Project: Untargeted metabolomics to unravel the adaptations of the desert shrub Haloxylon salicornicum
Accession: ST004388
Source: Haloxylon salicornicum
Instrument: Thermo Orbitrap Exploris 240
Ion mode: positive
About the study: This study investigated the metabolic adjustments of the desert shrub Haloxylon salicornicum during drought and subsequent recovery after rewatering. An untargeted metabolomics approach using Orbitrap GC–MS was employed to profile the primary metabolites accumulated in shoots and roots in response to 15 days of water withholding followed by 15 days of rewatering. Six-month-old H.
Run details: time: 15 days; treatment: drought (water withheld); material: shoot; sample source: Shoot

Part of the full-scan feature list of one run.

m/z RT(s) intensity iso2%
149.045 637 5.2e7 -
147.066 637 1.1e7 -
75.026 637 2.5e7 -
174.095 639 1.9e7 3
146.100 639 1.0e7 4
103.057 639 1.0e7 -
174.113 640 1.7e7 -
70.065 645 1.4e7 -
98.060 645 1.4e7 -
188.110 645 5.6e7 3
174.094 645 2.5e7 3
144.120 645 2.0e7 3
70.065 645 1.5e7 -
45.016 648 1.4e7 -
59.031 648 9.6e6 -
61.011 648 9.4e6 -
74.046 649 1.6e7 -
61.011 649 1.2e7 -
74.050 649 9.5e6 -
163.097 649 2.0e7 -
91.057 649 1.6e7 -
133.014 649 1.1e7 -
46.995 649 9.7e6 -
75.026 649 7.2e7 -
45.016 649 2.4e7 -
167.055 649 2.3e7 -
150.045 649 2.0e7 2
247.118 649 5.6e7 6
147.066 649 5.5e7 -
115.057 649 4.6e7 3
151.024 649 3.0e7 -
151.041 649 1.5e7 -
203.128 649 2.7e7 6
231.087 649 2.3e7 -
321.137 649 1.0e7 13
174.094 656 1.2e7 3
149.045 656 3.0e7 -
45.016 661 2.5e7 -
61.010 662 2.2e7 -
59.031 662 4.3e7 -
75.044 662 3.3e7 -
59.031 662 6.4e7 -
74.046 662 7.1e7 -
75.044 662 5.2e7 -
233.102 663 6.0e7 -
72.039 663 1.5e7 -
61.010 663 5.8e7 -
73.041 663 9.5e6 -
307.121 663 2.5e7 -
234.104 663 1.2e7 -
61.010 664 6.0e7 -
73.041 664 1.0e7 -
61.010 664 6.2e7 -
77.005 664 9.6e6 -
61.010 664 6.8e7 -
203.055 664 1.5e7 -
264.078 664 1.4e7 -
152.023 664 2.5e7 -
119.052 665 2.3e7 -
190.084 665 2.9e7 -
305.142 665 1.5e7 -
306.149 665 1.0e7 -
74.050 665 5.9e7 -
245.066 665 5.8e7 -
218.072 665 1.1e7 -
117.019 665 1.2e7 -
75.044 665 6.8e7 -
55.018 665 5.7e7 -
46.015 665 1.2e7 -
101.042 665 4.8e7 -
133.050 665 2.7e7 -
153.021 665 1.7e7 -
192.093 665 1.6e7 -
118.998 665 1.2e7 -
169.052 665 1.0e7 -
76.026 665 9.9e6 -
221.084 665 5.5e7 -
168.054 665 1.5e7 -
58.023 665 1.4e7 -
246.067 665 1.1e7 -
239.095 665 2.9e7 -
116.065 665 1.0e7 -
46.995 665 5.3e7 -
148.065 665 3.1e7 -
319.085 665 2.7e7 -
190.113 665 1.9e7 -
266.111 665 1.5e7 -
175.060 665 7.4e7 -
217.071 665 6.6e7 -
177.040 665 3.1e7 -
153.003 665 1.2e7 -
169.035 665 3.8e7 -
222.084 665 1.1e7 -
265.110 665 7.1e7 -
43.000 665 4.3e7 -
143.052 665 4.8e7 -
263.131 665 3.9e7 -
131.034 665 2.7e7 -
171.047 665 2.0e7 -
62.990 665 1.1e7 -
